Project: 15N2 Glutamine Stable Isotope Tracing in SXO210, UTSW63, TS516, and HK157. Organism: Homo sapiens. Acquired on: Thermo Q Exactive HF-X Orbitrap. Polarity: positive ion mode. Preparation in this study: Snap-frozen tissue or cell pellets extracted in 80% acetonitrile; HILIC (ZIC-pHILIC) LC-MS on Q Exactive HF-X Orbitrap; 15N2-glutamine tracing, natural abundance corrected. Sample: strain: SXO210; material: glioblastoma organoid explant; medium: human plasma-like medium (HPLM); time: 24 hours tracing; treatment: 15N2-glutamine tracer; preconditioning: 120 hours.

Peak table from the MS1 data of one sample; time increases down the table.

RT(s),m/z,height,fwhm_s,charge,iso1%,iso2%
505,125.071,5.1e5,153,-,-,-
505,90.093,4.0e5,13,-,-,-
505,212.089,1.2e5,6,-,-,-
505,117.102,9.8e4,17,-,-,-
505,112.075,5.9e4,10,-,-,-
505,244.932,5.9e4,43,-,-,-
505,113.107,5.3e4,12,-,-,-
505,172.096,4.2e4,14,-,-,-
505,314.146,4.0e4,17,-,-,-
505,136.112,3.5e4,15,-,-,-
506,124.087,6.4e5,28,-,-,-
506,84.044,6.3e5,5,-,-,-
506,134.117,2.9e5,37,-,-,-
506,136.061,1.7e5,71,-,-,-
506,109.076,1.0e5,95,-,-,-
506,245.112,8.0e4,12,-,-,-
506,127.123,7.8e4,20,-,-,-
506,212.038,7.7e4,28,-,-,-
506,113.090,6.4e4,9,-,-,-
506,251.053,4.5e4,22,-,-,-
506,190.071,3.7e4,18,-,-,-
507,146.980,6.6e5,27,-,-,-
507,130.050,6.0e5,8,-,-,-
507,194.117,2.2e5,117,-,-,-
507,152.047,1.4e5,52,-,-,-
507,126.055,6.9e4,8,-,-,-
507,201.036,6.8e4,10,-,-,-
507,206.991,5.5e4,31,-,-,-
507,346.046,5.2e4,8,-,-,-
507,587.246,4.5e4,16,2,70,-
507,204.086,4.2e4,38,-,-,-
507,161.092,3.9e4,23,-,-,-
507,246.155,3.7e4,5,-,-,-
507,400.243,3.7e4,14,-,-,-
507,273.000,3.6e4,7,-,-,-
507,85.040,3.5e4,27,-,-,-
507,74.061,3.4e4,8,-,-,-
509,102.055,1.7e5,10,-,-,-
509,330.072,9.1e4,10,-,-,-
509,382.875,7.2e4,38,-,-,-
509,416.860,6.5e4,15,-,-,-
509,119.118,5.6e4,16,-,-,-
509,160.096,5.2e4,71,-,-,-
509,212.164,5.0e4,18,-,-,-
509,238.127,4.7e4,9,-,-,-
510,100.039,4.2e4,40,-,-,-
511,442.856,4.3e4,15,-,-,-
512,162.076,8.3e4,9,-,-,-
512,85.028,3.3e4,16,-,-,-
513,518.898,5.7e4,12,-,-,-
513,123.078,3.9e4,8,-,-,-
514,98.060,5.4e4,28,-,-,-
516,162.112,6.7e4,33,-,-,-
516,110.060,5.0e4,54,-,-,-
517,120.102,5.4e4,20,-,-,-
518,124.087,6.0e5,31,-,-,-
518,134.044,3.0e5,8,-,-,-
518,122.106,1.1e5,13,-,-,-
518,73.065,7.1e4,12,-,-,-
518,129.102,4.1e4,29,-,-,-
519,85.076,5.7e4,38,-,-,-
519,151.096,4.8e4,66,-,-,-
519,452.320,4.5e4,27,-,-,-
519,277.018,3.8e4,7,-,-,-
519,683.061,3.4e4,12,-,-,-
520,390.981,8.3e4,13,-,-,-
520,199.038,6.3e4,28,-,-,-
520,391.064,4.3e4,8,-,-,-
520,266.122,3.7e4,16,-,-,-
521,353.025,6.3e5,12,1,10,-
521,217.081,5.8e5,8,1,12,-
521,372.070,5.1e5,12,1,9,-
521,368.999,2.3e5,12,-,-,-
521,275.134,1.5e5,7,-,-,-
521,375.007,1.5e5,10,-,-,-
521,225.206,1.2e5,30,-,-,-
521,239.063,1.1e5,8,-,-,-
521,165.113,5.7e4,27,-,-,-
521,328.080,4.9e4,13,-,-,-
521,233.914,4.9e4,15,-,-,-
521,113.107,4.8e4,28,-,-,-
521,184.063,4.6e4,20,-,-,-
521,166.086,3.8e4,22,-,-,-
522,255.037,1.1e5,10,-,-,-
522,497.069,1.0e5,12,-,-,-
522,541.033,7.2e4,13,-,-,-
522,252.047,5.2e4,9,-,-,-
522,349.054,4.9e4,14,-,-,-
522,189.086,4.8e4,14,-,-,-
522,296.101,4.7e4,31,-,-,-
522,270.147,4.3e4,42,-,-,-
522,370.121,4.0e4,79,-,-,-
522,190.071,3.9e4,22,-,-,-
522,297.158,3.4e4,14,-,-,-
524,519.051,9.6e4,12,-,-,-
524,205.081,8.6e4,8,-,-,-
524,212.037,7.9e4,13,-,-,-
524,266.172,4.7e4,36,-,-,-
524,260.906,4.3e4,54,-,-,-
524,661.079,4.0e4,5,-,-,-
525,195.122,7.4e4,23,-,-,-
525,160.060,5.5e4,24,-,-,-
525,346.019,5.4e4,13,-,-,-
525,557.007,5.1e4,14,-,-,-
525,287.053,4.2e4,12,-,-,-
525,74.061,3.8e4,16,-,-,-
525,349.006,3.6e4,5,-,-,-
526,167.033,2.9e5,22,-,-,-
526,212.099,2.7e5,14,-,-,-
526,284.221,4.3e4,7,-,-,-
527,315.066,1.3e5,14,-,-,-
527,436.960,9.2e4,13,-,-,-
527,241.030,8.2e4,10,-,-,-
527,250.177,7.5e4,16,-,-,-
527,73.028,4.8e4,22,-,-,-
527,578.988,4.3e4,12,-,-,-
527,420.317,4.2e4,30,-,-,-
527,335.037,4.2e4,18,-,-,-
527,248.169,4.2e4,18,-,-,-
527,458.942,4.1e4,23,-,-,-
527,420.986,4.0e4,20,-,-,-
527,199.001,3.8e4,35,-,-,-
527,388.252,3.7e4,27,-,-,-
528,189.015,1.0e5,15,-,-,-
528,239.105,6.7e4,32,-,-,-
528,206.066,5.2e4,17,-,-,-
528,452.934,4.2e4,13,-,-,-
528,250.037,4.0e4,68,-,-,-
529,242.945,1.1e5,25,-,-,-
529,225.207,9.8e4,8,-,-,-
529,391.282,4.1e4,25,-,-,-
529,139.111,4.1e4,18,-,-,-
529,336.192,3.9e4,13,-,-,-
529,297.099,3.5e4,53,-,-,-
529,330.071,3.5e4,15,-,-,-
531,74.060,2.8e5,210,-,-,-
531,122.078,1.2e5,6,-,-,-
531,399.004,9.6e4,13,-,-,-
531,337.048,4.9e4,16,-,-,-
531,122.096,4.4e4,7,-,-,-
531,239.138,3.6e4,40,-,-,-
532,226.971,5.2e5,21,1,10,9
532,248.953,1.5e5,32,-,-,-
532,405.197,1.1e5,27,-,-,-
532,252.023,6.4e4,29,-,-,-
532,430.952,4.3e4,16,-,-,-
532,206.991,3.9e4,27,-,-,-
532,344.226,3.5e4,35,-,-,-
532,347.334,3.4e4,54,-,-,-
533,250.050,6.7e5,44,-,-,-
533,146.980,6.7e5,36,-,-,-
533,123.084,5.6e5,104,-,-,-
533,110.071,3.7e5,73,-,-,-
533,122.078,1.6e5,7,-,-,-
533,190.049,1.3e5,29,-,-,-
533,150.026,9.9e4,30,-,-,-
533,414.978,8.6e4,20,-,-,-
533,421.171,8.4e4,18,-,-,-
533,124.039,7.4e4,12,-,-,-
533,204.989,7.4e4,15,-,-,-
533,310.200,7.1e4,51,-,-,-
533,365.206,6.5e4,6,-,-,-
533,306.911,6.3e4,32,-,-,-
533,170.128,5.9e4,32,-,-,-
533,212.000,5.6e4,15,-,-,-
533,590.423,5.3e4,7,-,-,-
533,194.084,5.3e4,25,-,-,-
533,155.081,5.0e4,68,-,-,-
533,224.062,4.6e4,16,-,-,-
533,241.154,4.6e4,14,-,-,-
533,229.198,4.2e4,30,-,-,-
533,290.937,3.9e4,24,-,-,-
533,415.322,3.8e4,18,-,-,-
533,276.118,3.8e4,8,-,-,-
533,167.081,3.6e4,30,-,-,-
533,356.013,3.4e4,12,-,-,-
533,156.990,3.3e4,7,-,-,-
534,122.083,4.4e5,7,-,-,-
534,212.097,4.0e5,12,-,-,-
534,212.088,1.1e5,14,-,-,-
534,207.017,9.2e4,35,-,-,-
534,264.926,9.0e4,9,-,-,-
534,212.152,8.7e4,60,-,-,-
534,235.092,5.0e4,7,-,-,-
534,142.026,4.9e4,8,-,-,-
534,388.126,4.5e4,28,-,-,-
534,127.086,3.8e4,8,-,-,-
534,98.984,3.6e4,21,-,-,-
535,372.099,8.9e4,99,-,-,-
535,287.032,4.7e4,22,-,-,-
535,518.898,4.3e4,9,-,-,-
536,122.056,1.2e5,48,-,-,-
536,415.209,4.6e4,14,-,-,-
536,162.076,4.2e4,18,-,-,-
536,211.169,3.5e4,9,-,-,-
537,346.008,5.2e5,13,1,10,-
537,367.990,7.7e4,10,-,-,-
537,389.971,5.0e4,12,-,-,-
537,141.065,4.4e4,12,-,-,-
537,155.106,3.5e4,7,-,-,-
539,232.979,1.4e5,27,-,-,-
539,187.126,1.1e5,10,-,-,-
539,313.175,6.4e4,13,-,-,-
539,405.945,5.9e4,10,-,-,-
539,314.145,5.5e4,22,-,-,-
539,383.964,4.9e4,10,-,-,-
539,222.083,4.9e4,63,-,-,-
539,179.063,4.5e4,81,-,-,-
539,249.123,4.3e4,20,-,-,-
539,302.020,3.7e4,7,-,-,-
540,214.179,6.3e4,76,-,-,-
540,302.018,4.7e4,18,-,-,-
540,156.101,3.5e4,10,-,-,-
540,212.070,3.3e4,17,-,-,-
541,189.073,4.3e4,42,-,-,-
541,98.919,4.2e4,7,-,-,-
541,86.071,3.4e4,9,-,-,-
542,356.014,5.8e4,16,-,-,-
543,380.987,4.1e4,9,-,-,-
543,344.012,3.5e4,15,-,-,-
544,212.104,6.0e4,8,-,-,-
544,378.989,5.0e4,8,-,-,-
544,246.996,3.7e4,20,-,-,-
544,398.973,3.7e4,12,-,-,-
546,355.010,5.0e5,12,-,-,-
546,124.087,4.9e5,5,-,-,-
546,357.007,2.6e5,13,1,17,70
546,376.991,1.2e5,10,-,-,-
546,465.142,7.3e4,15,-,-,-
546,198.036,6.4e4,10,-,-,-
546,392.965,5.4e4,16,-,-,-
546,403.181,5.3e4,25,-,-,-
546,372.103,4.8e4,7,-,-,-
546,297.158,4.5e4,21,-,-,-
546,121.028,3.7e4,17,-,-,-
546,400.243,3.5e4,43,-,-,-
547,212.100,1.8e5,25,-,-,-
547,165.131,1.2e5,31,-,-,-
547,354.010,4.0e4,12,-,-,-
548,315.078,6.8e5,10,1,10,-
548,306.025,5.9e4,8,-,-,-
548,194.084,5.9e4,23,-,-,-
548,195.122,4.4e4,19,-,-,-
548,581.985,4.1e4,12,-,-,-
548,331.053,3.4e4,7,-,-,-
549,263.086,8.6e4,36,-,-,-
549,212.039,7.3e4,12,-,-,-
549,431.933,6.7e4,12,-,-,-
549,425.926,5.6e4,6,-,-,-
549,251.053,5.0e4,16,-,-,-
549,252.048,4.7e4,15,-,-,-
549,447.906,4.4e4,9,-,-,-
549,141.065,4.3e4,9,-,-,-
549,386.972,4.1e4,12,-,-,-
550,387.969,3.3e5,12,1,8,-
550,409.951,2.1e5,10,-,-,-
550,351.011,1.7e5,9,1,36,-
550,122.078,1.3e5,18,-,-,-
550,370.998,1.0e5,10,-,-,-
550,333.167,8.2e4,31,-,-,-
550,699.021,6.5e4,5,-,-,-
550,415.959,6.4e4,9,-,-,-
550,118.065,5.7e4,27,-,-,-
550,597.960,3.9e4,7,-,-,-
550,208.990,3.9e4,30,-,-,-
551,349.016,6.5e5,9,-,-,-
551,393.978,2.9e5,10,-,-,-
551,212.099,2.2e5,8,-,-,-
551,225.206,1.1e5,15,-,-,-
551,212.037,8.8e4,31,-,-,-
551,721.002,7.1e4,7,-,-,-
551,123.079,4.3e4,55,-,-,-
551,560.003,3.7e4,12,-,-,-
551,194.997,3.5e4,29,-,-,-
552,124.087,4.1e5,6,-,-,-
552,427.991,3.6e4,9,-,-,-
552,284.133,3.4e4,8,-,-,-
552,742.984,3.3e4,8,-,-,-
552,372.993,3.3e4,9,-,-,-
554,136.096,7.8e4,17,-,-,-
554,164.091,6.6e4,7,-,-,-
554,105.074,6.6e4,8,-,-,-
554,208.117,4.4e4,34,-,-,-
554,224.063,3.8e4,8,-,-,-
555,285.068,8.9e4,12,-,-,-
556,124.087,5.4e5,24,-,-,-
556,187.107,5.0e4,12,-,-,-
556,200.127,3.9e4,10,-,-,-
556,168.029,3.9e4,21,-,-,-
557,242.945,5.1e4,16,-,-,-
557,504.860,3.3e4,8,-,-,-
558,122.078,1.4e5,12,-,-,-
558,121.065,4.7e4,45,-,-,-
558,359.027,4.0e4,55,-,-,-
558,347.334,3.4e4,19,-,-,-
558,122.092,3.2e4,21,-,-,-
559,154.005,3.9e4,87,-,-,-
561,118.065,5.2e4,12,-,-,-
561,190.107,4.1e4,34,-,-,-
562,74.061,4.3e4,35,-,-,-
562,98.919,3.2e4,26,-,-,-
564,396.841,3.4e4,20,-,-,-
564,127.086,3.4e4,9,-,-,-
564,155.154,3.3e4,13,-,-,-
565,222.054,7.2e4,27,-,-,-
565,122.087,4.9e4,24,-,-,-
566,240.094,3.7e4,31,-,-,-
566,245.112,3.3e4,44,-,-,-
568,349.006,1.7e5,9,-,-,-
568,431.083,9.2e4,23,-,-,-
568,193.001,7.5e4,34,-,-,-
568,305.016,7.1e4,10,-,-,-
568,366.026,4.9e4,19,-,-,-
568,326.998,4.2e4,9,-,-,-
568,223.081,4.2e4,12,-,-,-
568,321.912,3.3e4,27,-,-,-
569,322.909,7.7e4,58,-,-,-
569,224.062,3.3e4,7,-,-,-
570,195.122,6.3e4,44,-,-,-
570,220.201,5.6e4,12,-,-,-
570,73.028,3.4e4,30,-,-,-
571,146.980,5.1e5,65,-,-,-
571,154.044,3.9e4,38,-,-,-
571,157.097,3.6e4,55,-,-,-
571,390.981,3.4e4,9,-,-,-
571,126.066,3.4e4,34,-,-,-
572,130.159,5.7e4,15,-,-,-
572,143.081,4.8e4,9,-,-,-
572,344.226,4.0e4,7,-,-,-
572,178.035,3.9e4,17,-,-,-
572,284.221,3.4e4,30,-,-,-
573,76.076,2.1e5,23,-,-,-
573,212.100,2.0e5,23,-,-,-
573,212.153,6.0e4,35,-,-,-
573,101.059,4.0e4,87,-,-,-
573,189.015,3.7e4,14,-,-,-
573,150.116,3.6e4,10,-,-,-
574,164.091,7.8e4,9,-,-,-
574,382.875,6.0e4,24,-,-,-
574,212.153,5.1e4,9,-,-,-
574,452.319,4.0e4,50,-,-,-
574,118.110,3.7e4,10,-,-,-
576,89.071,1.6e5,80,-,-,-
577,138.066,3.7e4,29,-,-,-
577,260.906,3.7e4,22,-,-,-
578,212.100,1.5e5,56,-,-,-
578,212.100,1.5e5,17,-,-,-
578,122.056,9.3e4,31,-,-,-
578,129.102,4.7e4,12,-,-,-
578,123.079,4.3e4,26,-,-,-
578,209.012,4.3e4,9,-,-,-
578,122.092,3.8e4,14,-,-,-
578,100.039,3.6e4,56,-,-,-
578,231.133,3.4e4,8,-,-,-
578,266.151,3.3e4,12,-,-,-
579,347.333,4.5e4,8,-,-,-
579,452.879,4.2e4,28,-,-,-
579,141.065,4.1e4,24,-,-,-
579,387.148,3.6e4,57,-,-,-
579,75.100,3.5e4,53,-,-,-
579,229.198,3.3e4,45,-,-,-
579,466.138,3.2e4,16,-,-,-
580,104.992,7.0e4,81,-,-,-
580,213.123,3.8e4,41,-,-,-
581,264.926,6.3e4,9,-,-,-
581,74.061,5.0e4,5,-,-,-
581,115.094,3.8e4,79,-,-,-
581,337.886,3.5e4,9,-,-,-
583,78.956,2.4e5,80,-,-,-
583,160.901,1.8e5,57,-,-,-
583,304.898,7.4e4,37,-,-,-
583,225.060,3.4e4,20,-,-,-
584,181.028,6.2e5,21,-,-,-
584,124.087,4.6e5,21,-,-,-
584,128.953,3.2e5,83,-,-,-
584,296.102,4.0e4,51,-,-,-
584,190.071,3.8e4,62,-,-,-
584,113.107,3.7e4,26,-,-,-
585,144.927,3.0e5,84,-,-,-
585,239.094,2.3e5,207,-,-,-
585,178.986,3.7e4,51,-,-,-
586,133.133,5.7e4,21,-,-,-
586,206.991,3.8e4,33,-,-,-
587,72.044,7.9e4,26,-,-,-
587,278.902,3.6e4,64,-,-,-
590,114.091,7.1e5,66,-,-,-
590,112.895,6.2e4,49,-,-,-
590,131.118,5.5e4,7,-,-,-
591,110.071,2.3e5,38,-,-,-
591,94.929,1.0e5,99,-,-,-
591,338.882,9.1e4,67,-,-,-
591,122.107,8.1e4,9,-,-,-
591,118.084,5.5e4,12,-,-,-
591,84.081,5.3e4,57,-,-,-
591,297.158,4.0e4,12,-,-,-
593,465.141,6.5e4,28,-,-,-
593,118.066,3.4e4,26,-,-,-
594,140.002,5.0e4,6,-,-,-
594,222.083,3.7e4,58,-,-,-
594,375.007,3.6e4,27,-,-,-
